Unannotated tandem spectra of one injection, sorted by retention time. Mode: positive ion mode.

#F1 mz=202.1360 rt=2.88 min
strong (>30%): 159.072
medium (5-30%): 132.070 143.080 144.042 146.068 160.081 162.060 185.089 186.087 187.097
weak (<5%): 161.082

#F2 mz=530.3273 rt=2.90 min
strong (>30%): 229.158
medium (5-30%): 127.090 155.083 230.162 284.142
weak (<5%): 70.067 120.084 156.087 183.153 217.135 245.133 274.160 302.150

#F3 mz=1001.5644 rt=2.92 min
strong (>30%): 230.116 252.141 261.126 337.226 365.224 594.325
medium (5-30%): 155.079 183.155 217.135 233.127 329.184 390.188 391.186 595.326

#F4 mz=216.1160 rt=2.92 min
strong (>30%): 198.095 199.103
medium (5-30%): 91.059 130.070 135.083 156.047 159.065 172.079 175.069 180.085 182.101 183.073 184.071 186.055

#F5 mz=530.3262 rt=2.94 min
strong (>30%): 229.156
medium (5-30%): 70.068 127.089 155.083 230.157 284.139
weak (<5%): 120.083 217.135 274.154 302.150 376.218 399.203

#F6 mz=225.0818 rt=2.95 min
strong (>30%): 179.062 207.057
medium (5-30%): 152.050 170.058 171.066 178.024 180.064 181.078 197.071 208.059
weak (<5%): 116.970 156.924 185.071 212.091

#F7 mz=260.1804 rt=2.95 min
strong (>30%): 146.060 159.068 162.054 172.076 175.066 186.099 188.075 200.108
medium (5-30%): 147.063 170.092 174.072 176.079 242.151 243.167

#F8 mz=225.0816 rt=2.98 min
strong (>30%): 179.061 207.058
medium (5-30%): 180.063 197.076
weak (<5%): 103.039 130.041 152.055 170.067 171.057 178.046 181.068 182.075 208.070 209.057

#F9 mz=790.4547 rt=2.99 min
strong (>30%): 155.081 229.157 286.177 383.227
medium (5-30%): 217.126 233.125 245.134 261.126 365.223 384.236 390.179 408.190 512.299 530.284

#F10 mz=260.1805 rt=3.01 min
strong (>30%): 144.042 155.077 159.070 162.058 172.076 175.060 176.066 188.073 189.082 198.091
medium (5-30%): 130.070 134.055 239.144 242.154

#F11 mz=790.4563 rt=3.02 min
strong (>30%): 229.157 261.126 286.180 383.227
medium (5-30%): 120.083 136.079 155.083 217.129 233.130 245.128 384.239 385.232 530.300 627.361

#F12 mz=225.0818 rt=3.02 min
strong (>30%): 179.060 207.056
medium (5-30%): 121.045 128.050 129.053 154.066 170.059 171.063 180.063 181.076 208.059
weak (<5%): 152.060 159.071 196.105

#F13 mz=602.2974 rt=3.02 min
strong (>30%): 217.136 245.126
medium (5-30%): 70.063 116.075 167.091 218.137 240.072 246.133 257.109 263.146 340.134 342.125 360.185 374.129

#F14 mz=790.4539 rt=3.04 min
strong (>30%): 229.157 286.181 383.230
medium (5-30%): 136.078 155.084 217.136 230.160 233.130 245.126 261.125 337.222 384.231 408.188 530.289

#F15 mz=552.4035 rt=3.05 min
strong (>30%): 183.153 211.144 229.155
medium (5-30%): 126.053 184.156 212.147 217.133 230.163 250.241 322.176 324.231 399.664 424.714
weak (<5%): 190.100

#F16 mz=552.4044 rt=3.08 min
strong (>30%): 183.154 211.148 229.156
medium (5-30%): 86.096 167.154 212.148 230.156 324.227 342.238
weak (<5%): 70.063 116.069 184.156 244.088 439.298

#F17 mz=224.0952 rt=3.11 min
strong (>30%): 179.063 207.056
medium (5-30%): 152.049 170.059 180.066 181.081
weak (<5%): 153.042 167.088 171.064 197.077 208.061 209.058

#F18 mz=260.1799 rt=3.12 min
strong (>30%): 146.060 147.068 159.071 175.066 188.065
medium (5-30%): 132.041 145.046 158.060 169.105 172.084 184.085 203.083 214.111 225.257

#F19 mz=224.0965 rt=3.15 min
strong (>30%): 179.064 207.057
medium (5-30%): 152.052 153.048 169.080 171.056 180.062 181.073 208.059
weak (<5%): 125.039 129.048 196.092 197.075 198.082

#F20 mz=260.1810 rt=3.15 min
strong (>30%): 175.068 176.071 188.075
medium (5-30%): 144.080 146.061 147.065 155.077 158.060 159.069 186.097 199.097 200.104 201.081 242.153

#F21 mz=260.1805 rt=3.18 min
strong (>30%): 147.070 159.069 175.065
medium (5-30%): 116.097 146.062 152.115 158.061 160.070 165.027 172.078 176.079 184.067 186.084 188.069

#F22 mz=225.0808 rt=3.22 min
strong (>30%): 178.030 179.063
medium (5-30%): 120.044 149.096 152.044 180.061 195.097 207.057 208.059
weak (<5%): 116.977 130.051 150.039 153.059 198.091

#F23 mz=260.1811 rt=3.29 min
strong (>30%): 147.069 175.064
medium (5-30%): 105.035 146.066 158.063 159.065 162.054 172.080 173.081 176.072 186.096 188.069 214.119 258.160

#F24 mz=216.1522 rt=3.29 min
strong (>30%): 159.070
medium (5-30%): 130.065 146.061 158.060 160.075 161.071 172.084 173.085 175.065 184.093 187.115 211.980

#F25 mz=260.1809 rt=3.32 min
strong (>30%): 159.070 175.067
medium (5-30%): 117.060 146.064 147.074 162.055 163.092 172.077 176.070 186.089 187.106 188.074 198.097 258.163

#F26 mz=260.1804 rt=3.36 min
strong (>30%): 159.071 175.065
medium (5-30%): 146.063 147.069 148.070 160.082 162.052 172.080 176.067 184.076 186.093 188.073 189.082 258.151

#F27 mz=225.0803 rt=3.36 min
strong (>30%): 179.062
medium (5-30%): 152.049 153.044 170.064 171.057 180.062 181.079 197.076 207.059 208.063
weak (<5%): 121.052 130.042 168.086 178.913

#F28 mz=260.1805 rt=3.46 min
strong (>30%): 159.070 175.063
medium (5-30%): 146.062 147.071 158.062 160.068 162.059 172.075 173.084 176.070 186.092 188.072 189.080 198.100

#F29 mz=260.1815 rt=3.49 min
strong (>30%): 159.069 175.066 188.072
medium (5-30%): 130.063 146.060 147.072 158.062 160.078 162.059 172.080 176.069 186.093 189.073 258.151

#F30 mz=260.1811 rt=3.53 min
strong (>30%): 159.071 175.067
medium (5-30%): 146.061 147.073 158.060 162.062 172.078 176.069 186.091 188.073 198.099 214.130 242.164
weak (<5%): 199.097

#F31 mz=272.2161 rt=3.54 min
strong (>30%): 159.068 160.086 175.066 184.078 185.087 270.191
medium (5-30%): 144.081 169.080 172.083 186.088 200.115 206.028 243.064 251.998

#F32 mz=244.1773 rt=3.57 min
strong (>30%): 154.079 159.069 160.070 172.081 184.079 185.090 186.097 242.158
medium (5-30%): 121.108 130.071 132.048 182.007 187.054 201.072

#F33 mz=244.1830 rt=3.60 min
strong (>30%): 159.069
medium (5-30%): 130.078 131.076 162.060 172.080 173.085 174.064 175.083 181.053 197.008 214.120 229.100 231.974 242.210

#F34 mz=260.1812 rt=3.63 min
strong (>30%): 159.068 175.065
medium (5-30%): 144.046 146.062 147.071 158.060 160.075 162.056 172.076 176.070 186.094 188.070 198.094 200.111

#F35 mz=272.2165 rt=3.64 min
strong (>30%): 159.071 172.078 185.085 270.190
medium (5-30%): 145.053 160.071 168.078 174.091 183.074 184.075 186.089 188.069 198.100 236.922

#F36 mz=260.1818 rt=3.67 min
strong (>30%): 159.071 175.066
medium (5-30%): 130.071 146.063 147.071 158.062 160.074 162.056 172.078 176.065 186.089 188.073 198.095 258.154

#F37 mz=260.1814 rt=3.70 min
strong (>30%): 159.070 175.065
medium (5-30%): 146.063 147.068 158.062 160.074 162.057 172.078 176.071 184.077 186.086 188.073 198.088 258.154

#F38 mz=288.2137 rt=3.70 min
strong (>30%): 159.069 172.077 184.073 270.188 286.179
medium (5-30%): 146.055 160.074 163.070 170.066 175.061 185.084 198.093 199.103 200.100

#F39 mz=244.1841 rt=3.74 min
strong (>30%): 159.071
medium (5-30%): 130.063 162.056 172.077 173.077 184.080 226.090 242.152
weak (<5%): 142.029 160.073 175.067 177.044 188.066 214.129

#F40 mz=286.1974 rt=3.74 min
strong (>30%): 146.061 158.063 159.072 160.077 162.057 172.075 173.081 175.063 184.075 198.095 226.128 270.189 284.203
medium (5-30%): 145.053

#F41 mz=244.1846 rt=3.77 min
strong (>30%): 159.070 172.079
medium (5-30%): 142.948 147.069 160.073 173.089 184.077 185.088 186.096 198.091 242.158
weak (<5%): 105.029 118.069 175.066

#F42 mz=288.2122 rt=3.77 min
strong (>30%): 159.072 160.077 172.077 173.079 175.068 184.080 186.093 270.190 286.179
medium (5-30%): 147.064 161.079 174.051 185.086 198.092

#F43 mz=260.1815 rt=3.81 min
strong (>30%): 159.070 162.056 172.077 175.066 186.094
medium (5-30%): 144.045 146.060 147.071 158.060 160.074 163.061 173.086 176.069 188.072

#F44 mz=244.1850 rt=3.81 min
strong (>30%): 159.072 172.077
medium (5-30%): 105.035 158.080 160.069 175.066 184.079 185.086 186.068 198.091 242.156
weak (<5%): 168.082 173.081 183.074

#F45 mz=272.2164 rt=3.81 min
strong (>30%): 159.069 172.080 184.077 185.084 270.188
medium (5-30%): 84.082 117.053 147.056 160.070 173.083 175.068 187.089 188.070 198.098

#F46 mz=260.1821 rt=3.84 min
strong (>30%): 159.070 175.065 186.094
medium (5-30%): 146.063 147.072 158.064 160.072 162.059 172.078 173.085 176.071 188.072 198.094
weak (<5%): 200.109

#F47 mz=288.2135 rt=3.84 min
strong (>30%): 159.071 270.187
medium (5-30%): 158.061 160.077 172.077 175.064 184.079 185.086 198.094 199.093 271.190 286.186
weak (<5%): 186.087 212.105

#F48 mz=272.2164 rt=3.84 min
strong (>30%): 159.070 172.079 184.076 270.190
medium (5-30%): 147.072 162.060 168.081 173.079 175.069 185.082 186.097 188.073 198.100 226.123

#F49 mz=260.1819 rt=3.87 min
strong (>30%): 159.071 175.066
medium (5-30%): 146.063 147.071 158.064 160.074 162.058 172.079 176.069 184.078 186.090 188.073 198.094 258.155

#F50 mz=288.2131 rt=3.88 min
strong (>30%): 159.068 175.067 270.189 286.185
medium (5-30%): 146.059 147.067 162.058 172.078 183.068 184.079 185.086 186.088 188.072 198.095

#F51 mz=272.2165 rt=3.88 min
strong (>30%): 159.070 172.076 184.079 270.187
medium (5-30%): 147.072 158.060 160.075 168.084 173.087 175.066 185.085 186.090 198.089 217.106

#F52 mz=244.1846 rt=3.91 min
strong (>30%): 159.070 172.076 184.078 185.087 242.153
medium (5-30%): 120.044 145.053 158.060 160.073 168.082 175.062 183.065 186.091
weak (<5%): 181.044

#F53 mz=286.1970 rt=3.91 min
strong (>30%): 159.071 172.079 175.065 184.077 186.060 198.089
medium (5-30%): 158.065 160.077 162.056 176.073 183.068 200.069 212.110 270.183

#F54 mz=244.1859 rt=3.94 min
strong (>30%): 159.071 172.079
medium (5-30%): 130.065 158.062 160.075 173.085 184.078 242.157
weak (<5%): 161.073 185.085

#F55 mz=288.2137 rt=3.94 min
strong (>30%): 159.072 175.064 184.079 186.067 286.182
medium (5-30%): 132.048 156.087 158.063 160.075 162.052 172.078 183.074 188.073 198.094

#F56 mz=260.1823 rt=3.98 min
strong (>30%): 159.070 175.066
medium (5-30%): 146.063 147.071 158.063 162.058 172.078 176.069 186.093 188.072 189.078
weak (<5%): 130.067 160.075 174.059

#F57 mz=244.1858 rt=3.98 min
strong (>30%): 159.071 172.079
medium (5-30%): 160.074 173.085 186.057
weak (<5%): 132.085 146.056 158.064 184.085 187.068 242.180

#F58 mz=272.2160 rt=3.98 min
strong (>30%): 159.070 172.080 184.079 185.084 270.191
medium (5-30%): 158.064 160.074 168.083 169.086 173.086 175.070 186.091 199.095 230.172

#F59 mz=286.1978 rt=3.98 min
strong (>30%): 158.062 159.070 172.078 175.064 176.072 184.078 185.084
medium (5-30%): 160.080 186.068 198.095 199.098 212.109 240.143 284.208

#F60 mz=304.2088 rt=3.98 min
strong (>30%): 286.183
medium (5-30%): 158.066 159.070 160.071 176.073 184.079 198.098 199.095 202.095 287.187
weak (<5%): 130.070 162.065 172.074 175.058

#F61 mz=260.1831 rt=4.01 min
strong (>30%): 159.071 175.066 186.094
medium (5-30%): 146.064 147.070 158.063 160.074 162.058 172.079 176.069 188.074
weak (<5%): 130.068 173.085 187.095

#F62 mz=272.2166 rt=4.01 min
strong (>30%): 159.070 184.081 185.086 270.188
medium (5-30%): 118.062 160.076 168.081 172.079 175.063 183.065 186.087 198.095 199.097
weak (<5%): 173.085

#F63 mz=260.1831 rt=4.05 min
strong (>30%): 159.071 175.066
medium (5-30%): 144.047 146.062 147.070 158.063 160.073 162.057 172.078 173.082 176.070 186.093 188.073
weak (<5%): 130.066

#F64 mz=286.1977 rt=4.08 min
strong (>30%): 159.071 172.077 175.065 198.096
medium (5-30%): 162.056 174.057 176.072 184.079 185.090 186.074 187.059 188.075 202.088 212.122

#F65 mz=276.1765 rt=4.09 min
strong (>30%): 159.067 175.064 274.183
medium (5-30%): 77.036 146.062 147.067 158.063 160.072 162.082 176.068 188.073 202.079 214.120 273.202

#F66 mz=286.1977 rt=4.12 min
strong (>30%): 159.070 172.080 175.062 184.075 186.060 198.094 240.138
medium (5-30%): 158.064 162.060 174.055 183.075 185.088 188.072 199.102

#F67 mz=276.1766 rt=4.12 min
strong (>30%): 159.070 175.066 274.184
medium (5-30%): 97.104 146.063 149.026 160.048 162.056 176.069 178.053 186.089 188.069 202.088 273.215

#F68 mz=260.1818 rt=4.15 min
strong (>30%): 175.065
medium (5-30%): 146.063 147.070 176.068 188.072
weak (<5%): 186.058 189.078 202.088 258.155

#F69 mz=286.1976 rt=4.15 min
strong (>30%): 159.070 162.056 172.077 175.067 184.076 198.090
medium (5-30%): 147.070 158.065 160.075 173.079 174.052 183.072 185.085 240.142

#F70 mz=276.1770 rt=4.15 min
strong (>30%): 175.065 274.185
medium (5-30%): 147.072 159.067 160.075 162.060 172.084 173.079 176.069 186.092 188.071 189.077 202.091 273.208

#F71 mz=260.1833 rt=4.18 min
strong (>30%): 175.066
medium (5-30%): 146.063 147.070 176.069 188.072 189.079

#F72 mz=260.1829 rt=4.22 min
strong (>30%): 175.066
medium (5-30%): 146.063 147.070 176.069 188.072
weak (<5%): 148.073 189.078

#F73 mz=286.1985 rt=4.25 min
strong (>30%): 159.070 172.077 175.065 183.071 184.078 198.094
medium (5-30%): 146.062 156.081 158.063 162.058 185.084 186.069 199.098 226.125

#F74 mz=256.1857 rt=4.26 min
strong (>30%): 159.070 172.079 175.065 186.057
medium (5-30%): 144.080 146.064 160.074 174.063 176.079 184.074 185.084 188.076 201.083 202.094

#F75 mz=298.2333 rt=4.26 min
strong (>30%): 159.069 172.078 296.201
medium (5-30%): 145.053 162.051 174.063 186.096 198.093 199.099 210.091 226.118 251.007 256.265 282.194

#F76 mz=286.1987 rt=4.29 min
strong (>30%): 159.070 172.078 175.064 183.068 184.076 198.093 199.096
medium (5-30%): 158.063 162.056 176.071 185.083 186.068 188.073 212.108

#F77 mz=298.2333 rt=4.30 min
strong (>30%): 159.073 172.076
medium (5-30%): 160.069 162.059 168.905 173.085 178.064 182.058 186.092 199.052 210.082 248.047 282.194 296.208

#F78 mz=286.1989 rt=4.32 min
strong (>30%): 158.061 159.070 172.078 175.064 184.077 198.093
medium (5-30%): 162.057 174.055 183.068 185.084 188.072 199.098 212.109 226.127

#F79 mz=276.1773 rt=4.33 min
strong (>30%): 175.065 274.184
medium (5-30%): 159.070 160.077 172.079 173.082 186.091 188.073 202.087 273.204
weak (<5%): 146.062 147.071 162.062 176.072

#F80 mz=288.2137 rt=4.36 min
strong (>30%): 159.070 175.064 184.078 198.095 286.182
medium (5-30%): 158.063 160.076 162.057 172.079 174.056 176.071 183.069 186.087 240.143

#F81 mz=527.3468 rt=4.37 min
strong (>30%): 270.187
medium (5-30%): 184.085 187.059 189.073 212.129 239.085 271.185 272.210 288.190 357.190 358.202 369.142 375.117 381.262

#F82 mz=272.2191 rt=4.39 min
strong (>30%): 159.071 172.078 184.078 185.085 270.188
medium (5-30%): 160.076 168.083 173.083 186.091
weak (<5%): 130.068 175.064 198.094 199.101

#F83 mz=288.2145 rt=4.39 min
strong (>30%): 159.071 172.079 175.064 286.183
medium (5-30%): 146.064 158.062 160.074 162.056 183.071 184.078 185.085 186.088 188.073 198.093

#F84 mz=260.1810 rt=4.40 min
strong (>30%): 175.064
medium (5-30%): 146.064 147.071 174.058 176.067 186.058 187.063 188.074 258.153
weak (<5%): 130.065 158.065 161.054 189.074 202.085

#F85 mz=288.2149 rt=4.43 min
strong (>30%): 159.071 184.079 198.095 286.184
medium (5-30%): 158.063 160.074 162.057 172.079 175.067 183.070 185.085 186.090 188.073 199.097

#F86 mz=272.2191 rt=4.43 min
strong (>30%): 159.071 172.079 184.079 270.189
medium (5-30%): 160.073 168.085 173.084 175.065 185.085 186.092 198.094
weak (<5%): 146.063 188.078 199.100

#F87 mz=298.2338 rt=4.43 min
strong (>30%): 159.070 172.079
medium (5-30%): 145.054 160.072 173.089 183.066 189.079 197.160 198.098 211.100 212.115 216.106 256.174 296.197

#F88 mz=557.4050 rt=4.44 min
strong (>30%): 270.189 271.191 272.203 286.186 288.199
medium (5-30%): 273.208 287.189 289.194
weak (<5%): 159.075 186.083 200.106 274.190 278.216 290.207

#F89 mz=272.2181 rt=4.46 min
strong (>30%): 159.070 172.078 184.079 270.188
medium (5-30%): 160.075 168.083 173.083 175.066 185.085 186.091 198.092
weak (<5%): 147.071 158.063 188.074

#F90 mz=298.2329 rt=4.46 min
strong (>30%): 159.071 172.078 198.092
medium (5-30%): 145.054 160.082 173.083 174.067 176.071 185.092 186.097 187.101 210.091 244.138 296.205

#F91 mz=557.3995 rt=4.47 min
strong (>30%): 270.186 272.204 286.185 288.199
medium (5-30%): 132.077 173.081 185.089 213.114 271.193 273.208 284.197 287.183 289.210 363.129

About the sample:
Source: Pseudomonas aeruginosa
Mass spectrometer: microTOF LC
Extract: ethyl acetate/methanol
Strain: PA14
Genotype: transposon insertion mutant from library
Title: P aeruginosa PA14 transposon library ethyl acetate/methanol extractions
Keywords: proteomics
